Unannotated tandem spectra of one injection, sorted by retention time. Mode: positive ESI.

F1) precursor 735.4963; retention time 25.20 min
mid, 4–15 %: 700.9783
top, > 50 %: 735.4963

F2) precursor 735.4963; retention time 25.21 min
low, ≤ 4 %: 309.2798 307.2641
top, > 50 %: 735.4970

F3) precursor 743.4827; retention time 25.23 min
mid, 4–15 %: 709.4755
high, 15–50 %: 713.4832 709.9828
top, > 50 %: 743.4850

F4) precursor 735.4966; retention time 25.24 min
low, ≤ 4 %: 309.2804 307.2636
top, > 50 %: 735.4973

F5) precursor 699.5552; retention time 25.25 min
mid, 4–15 %: 696.9753
top, > 50 %: 699.5547

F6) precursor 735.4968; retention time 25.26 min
low, ≤ 4 %: 309.2794 307.2653 310.2832
top, > 50 %: 735.4965

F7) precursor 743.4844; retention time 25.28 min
high, 15–50 %: 743.5815 742.5047 743.0043
top, > 50 %: 743.4843

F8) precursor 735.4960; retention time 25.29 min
low, ≤ 4 %: 309.2811 307.2643 310.2835 308.2684
top, > 50 %: 735.4963

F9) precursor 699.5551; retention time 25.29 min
top, > 50 %: 699.5555

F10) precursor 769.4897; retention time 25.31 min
mid, 4–15 %: 737.0007
high, 15–50 %: 736.5005
top, > 50 %: 735.4960 735.9984

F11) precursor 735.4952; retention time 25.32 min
low, ≤ 4 %: 309.2794 307.2643 310.2836 308.2682
top, > 50 %: 735.4958

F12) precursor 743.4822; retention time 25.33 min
mid, 4–15 %: 742.5047 743.0052 743.5799
top, > 50 %: 743.4837

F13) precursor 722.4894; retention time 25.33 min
low, ≤ 4 %: 721.9728
mid, 4–15 %: 721.4748
top, > 50 %: 722.4886

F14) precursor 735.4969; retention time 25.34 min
low, ≤ 4 %: 309.2795 307.2641 732.9987 310.2829 81.0709
top, > 50 %: 735.4955

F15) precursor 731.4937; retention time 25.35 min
low, ≤ 4 %: 255.2329
mid, 4–15 %: 307.2648 310.2834
high, 15–50 %: 309.2799
top, > 50 %: 731.4932

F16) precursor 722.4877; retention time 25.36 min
mid, 4–15 %: 721.4708
top, > 50 %: 722.4879

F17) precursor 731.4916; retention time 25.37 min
low, ≤ 4 %: 255.2325 310.2824
mid, 4–15 %: 309.2799 307.2643
top, > 50 %: 731.4933

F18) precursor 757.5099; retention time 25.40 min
top, > 50 %: 757.5088

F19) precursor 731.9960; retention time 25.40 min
mid, 4–15 %: 309.2805 307.2646
top, > 50 %: 731.9941

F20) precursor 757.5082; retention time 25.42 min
low, ≤ 4 %: 309.2779
top, > 50 %: 757.5087

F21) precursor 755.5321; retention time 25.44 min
top, > 50 %: 309.2787 307.2628

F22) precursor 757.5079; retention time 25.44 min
low, ≤ 4 %: 307.2645 309.2797 310.2841
top, > 50 %: 757.5082

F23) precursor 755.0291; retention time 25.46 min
high, 15–50 %: 310.2828 755.0302 753.5065
top, > 50 %: 309.2791 307.2636

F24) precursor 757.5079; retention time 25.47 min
low, ≤ 4 %: 309.2796 307.2635
top, > 50 %: 757.5083

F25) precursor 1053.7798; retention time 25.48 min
low, ≤ 4 %: 771.5216
top, > 50 %: 1053.7787

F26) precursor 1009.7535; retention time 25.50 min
low, ≤ 4 %: 727.4968
top, > 50 %: 1009.7527

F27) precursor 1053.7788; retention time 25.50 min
low, ≤ 4 %: 772.5241 843.5414
mid, 4–15 %: 771.5248
top, > 50 %: 1053.7800

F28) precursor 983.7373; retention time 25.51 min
top, > 50 %: 983.7375

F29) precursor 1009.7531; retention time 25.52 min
low, ≤ 4 %: 727.4994 728.5009 799.5195
top, > 50 %: 1009.7534

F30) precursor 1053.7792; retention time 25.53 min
low, ≤ 4 %: 772.5273 843.5457 857.5580 727.4981
mid, 4–15 %: 771.5229
top, > 50 %: 1053.7791

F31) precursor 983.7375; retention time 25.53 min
top, > 50 %: 983.7379

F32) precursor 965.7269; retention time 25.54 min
top, > 50 %: 965.7280

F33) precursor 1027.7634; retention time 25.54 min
mid, 4–15 %: 1025.7281
top, > 50 %: 1027.7651

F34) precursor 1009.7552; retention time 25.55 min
low, ≤ 4 %: 727.4964 799.5198 728.4999 813.5386
top, > 50 %: 1009.7535

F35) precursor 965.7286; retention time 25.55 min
low, ≤ 4 %: 755.4908 683.4716
top, > 50 %: 965.7273

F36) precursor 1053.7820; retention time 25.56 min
low, ≤ 4 %: 772.5250 843.5446
mid, 4–15 %: 771.5233
top, > 50 %: 1053.7806

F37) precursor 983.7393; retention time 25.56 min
low, ≤ 4 %: 981.7000
top, > 50 %: 983.7381

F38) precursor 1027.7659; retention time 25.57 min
mid, 4–15 %: 1025.7247
top, > 50 %: 1027.7637

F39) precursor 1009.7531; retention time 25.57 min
low, ≤ 4 %: 727.4968 728.4990 799.5161
top, > 50 %: 1009.7528

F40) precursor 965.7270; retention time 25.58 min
low, ≤ 4 %: 683.4719
top, > 50 %: 965.7286

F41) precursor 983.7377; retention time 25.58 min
low, ≤ 4 %: 981.7010
top, > 50 %: 983.7381

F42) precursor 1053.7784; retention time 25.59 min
low, ≤ 4 %: 771.5236 772.5278 843.5416
top, > 50 %: 1053.7793

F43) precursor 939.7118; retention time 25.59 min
top, > 50 %: 939.7104

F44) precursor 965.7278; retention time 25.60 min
low, ≤ 4 %: 683.4716 755.4917
top, > 50 %: 965.7273

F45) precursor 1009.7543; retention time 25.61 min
low, ≤ 4 %: 727.4970 799.5165 728.5009
top, > 50 %: 1009.7522

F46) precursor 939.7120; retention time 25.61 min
low, ≤ 4 %: 657.4571
top, > 50 %: 939.7122

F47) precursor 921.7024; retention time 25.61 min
top, > 50 %: 921.7021

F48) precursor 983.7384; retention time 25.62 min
mid, 4–15 %: 981.7028
top, > 50 %: 983.7378

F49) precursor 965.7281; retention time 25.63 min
low, ≤ 4 %: 683.4719
top, > 50 %: 965.7286

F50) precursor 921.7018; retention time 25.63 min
top, > 50 %: 921.7016

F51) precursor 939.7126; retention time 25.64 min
low, ≤ 4 %: 937.6738
top, > 50 %: 939.7112

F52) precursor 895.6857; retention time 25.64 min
low, ≤ 4 %: 825.6982
top, > 50 %: 895.6848

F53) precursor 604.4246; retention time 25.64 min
top, > 50 %: 604.4235 604.9245

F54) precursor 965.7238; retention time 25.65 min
low, ≤ 4 %: 683.4695 755.4913
top, > 50 %: 965.7269

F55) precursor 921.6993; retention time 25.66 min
low, ≤ 4 %: 639.4434
top, > 50 %: 921.6991

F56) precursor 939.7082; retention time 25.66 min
low, ≤ 4 %: 937.6746
top, > 50 %: 939.7103

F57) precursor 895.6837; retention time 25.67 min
low, ≤ 4 %: 826.6964 825.6919
top, > 50 %: 895.6842

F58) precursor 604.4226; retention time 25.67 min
low, ≤ 4 %: 603.4072
top, > 50 %: 604.4233

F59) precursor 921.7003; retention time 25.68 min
low, ≤ 4 %: 639.4442
top, > 50 %: 921.7004

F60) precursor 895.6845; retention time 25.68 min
low, ≤ 4 %: 825.6939
top, > 50 %: 895.6846

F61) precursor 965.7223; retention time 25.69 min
low, ≤ 4 %: 683.4723 755.4927
top, > 50 %: 965.7276

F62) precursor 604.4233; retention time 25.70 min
top, > 50 %: 604.4243

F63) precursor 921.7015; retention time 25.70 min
low, ≤ 4 %: 639.4440
top, > 50 %: 921.7005

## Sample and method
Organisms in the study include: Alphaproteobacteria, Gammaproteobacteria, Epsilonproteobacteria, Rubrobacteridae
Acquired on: maXis
Extract: acetone extract of biomass
Method: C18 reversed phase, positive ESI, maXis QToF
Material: bacterial cells
Dataset: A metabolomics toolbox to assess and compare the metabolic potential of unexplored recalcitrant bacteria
